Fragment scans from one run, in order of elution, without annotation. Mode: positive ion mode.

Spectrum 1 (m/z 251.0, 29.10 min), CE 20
strong (>30%): 197.0 224.0 242.0 251.0

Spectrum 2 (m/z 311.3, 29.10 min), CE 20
strong (>30%): 91.1 311.2

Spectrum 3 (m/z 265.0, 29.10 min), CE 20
strong (>30%): 224.0 242.0 251.0 252.0

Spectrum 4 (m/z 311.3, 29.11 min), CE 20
strong (>30%): 91.1 311.2

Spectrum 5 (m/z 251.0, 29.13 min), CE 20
strong (>30%): 197.0 224.0 242.0 251.0

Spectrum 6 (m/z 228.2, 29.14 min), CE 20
strong (>30%): 67.1 81.1 83.1 95.1 109.1

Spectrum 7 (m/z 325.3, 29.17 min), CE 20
strong (>30%): 311.3

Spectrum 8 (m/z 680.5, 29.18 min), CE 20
strong (>30%): 663.5 664.5
medium (5-30%): 607.4

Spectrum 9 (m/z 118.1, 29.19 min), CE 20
strong (>30%): 72.1

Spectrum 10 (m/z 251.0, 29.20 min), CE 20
strong (>30%): 197.0 224.0 242.0 251.0

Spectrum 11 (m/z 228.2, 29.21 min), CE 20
strong (>30%): 67.1 81.1 83.1 95.1 109.1

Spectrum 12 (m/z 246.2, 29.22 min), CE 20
strong (>30%): 246.2

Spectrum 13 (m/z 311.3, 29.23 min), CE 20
strong (>30%): 91.1

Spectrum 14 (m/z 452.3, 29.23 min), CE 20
strong (>30%): 155.0 263.2 337.3 339.3 417.2 419.3

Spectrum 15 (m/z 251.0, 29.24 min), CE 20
strong (>30%): 197.0 224.0 242.0 251.0

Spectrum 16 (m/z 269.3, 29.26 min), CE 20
strong (>30%): 224.0 242.0 251.0
medium (5-30%): 252.0

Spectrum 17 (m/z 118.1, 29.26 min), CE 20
strong (>30%): 72.1

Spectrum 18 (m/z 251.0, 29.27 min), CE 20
strong (>30%): 197.0 224.0 242.0 251.0

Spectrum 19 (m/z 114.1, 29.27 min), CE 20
strong (>30%): 114.1

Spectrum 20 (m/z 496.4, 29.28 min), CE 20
strong (>30%): 104.1 184.1 496.3

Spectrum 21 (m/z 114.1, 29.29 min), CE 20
strong (>30%): 70.1

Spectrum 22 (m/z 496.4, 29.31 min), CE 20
strong (>30%): 104.1 184.1 496.3

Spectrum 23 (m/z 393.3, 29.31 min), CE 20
strong (>30%): 149.0

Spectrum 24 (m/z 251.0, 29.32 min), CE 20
strong (>30%): 197.0 224.0 242.0 251.0

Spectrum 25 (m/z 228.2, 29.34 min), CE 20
strong (>30%): 67.1 81.1 83.1 95.1 109.1

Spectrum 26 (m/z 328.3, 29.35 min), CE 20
strong (>30%): 91.1 311.3

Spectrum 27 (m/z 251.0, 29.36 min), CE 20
strong (>30%): 197.0 224.0 242.0 251.0

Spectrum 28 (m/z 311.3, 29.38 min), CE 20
strong (>30%): 91.1 149.0 311.2

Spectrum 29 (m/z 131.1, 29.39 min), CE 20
strong (>30%): 73.1

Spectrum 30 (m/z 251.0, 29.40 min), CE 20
strong (>30%): 197.0 224.0 242.0

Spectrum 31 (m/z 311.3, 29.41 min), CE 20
strong (>30%): 91.1 311.2

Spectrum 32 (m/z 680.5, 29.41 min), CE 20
strong (>30%): 663.5 664.5
medium (5-30%): 607.4

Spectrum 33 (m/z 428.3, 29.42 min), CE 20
strong (>30%): 119.1 155.0 313.3 393.2

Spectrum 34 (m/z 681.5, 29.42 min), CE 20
strong (>30%): 663.5 664.5
medium (5-30%): 607.4 665.5

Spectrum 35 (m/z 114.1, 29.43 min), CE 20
strong (>30%): 114.1

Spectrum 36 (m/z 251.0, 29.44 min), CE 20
strong (>30%): 197.0 224.0 242.0 251.0

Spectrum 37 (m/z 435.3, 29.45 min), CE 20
strong (>30%): 119.1

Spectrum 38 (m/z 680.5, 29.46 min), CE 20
strong (>30%): 663.5 664.5
medium (5-30%): 607.4

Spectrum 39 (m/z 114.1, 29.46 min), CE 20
strong (>30%): 114.1

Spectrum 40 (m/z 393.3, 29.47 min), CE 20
strong (>30%): 149.0

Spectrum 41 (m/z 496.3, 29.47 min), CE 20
strong (>30%): 104.1 184.1 496.3

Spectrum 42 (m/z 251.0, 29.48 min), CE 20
strong (>30%): 197.0 224.0 242.0 251.0

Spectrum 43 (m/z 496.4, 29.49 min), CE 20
strong (>30%): 104.1 184.1 496.4

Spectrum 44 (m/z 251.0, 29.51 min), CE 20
strong (>30%): 197.0 224.0 242.0 251.0

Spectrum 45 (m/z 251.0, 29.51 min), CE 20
strong (>30%): 197.0 224.0 242.0 251.0

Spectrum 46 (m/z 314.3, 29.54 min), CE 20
strong (>30%): 91.1 297.3

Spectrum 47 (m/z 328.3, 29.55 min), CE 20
strong (>30%): 91.1 311.3

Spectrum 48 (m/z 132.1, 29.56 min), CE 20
strong (>30%): 73.1 86.1

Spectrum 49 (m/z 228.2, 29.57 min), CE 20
strong (>30%): 81.1 95.1

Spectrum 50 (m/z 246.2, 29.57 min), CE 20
strong (>30%): 246.2

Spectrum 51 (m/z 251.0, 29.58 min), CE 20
strong (>30%): 197.0 224.0 242.0 251.0

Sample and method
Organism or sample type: Homo sapiens
Mass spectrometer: Bruker Impact II QqTOF
Method: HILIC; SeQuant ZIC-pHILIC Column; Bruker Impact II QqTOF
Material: serum
Clinical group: compensated NAFLD-related cirrhosis
Sample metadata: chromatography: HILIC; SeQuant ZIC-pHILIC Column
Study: Cirrhosis-related metabolomics study
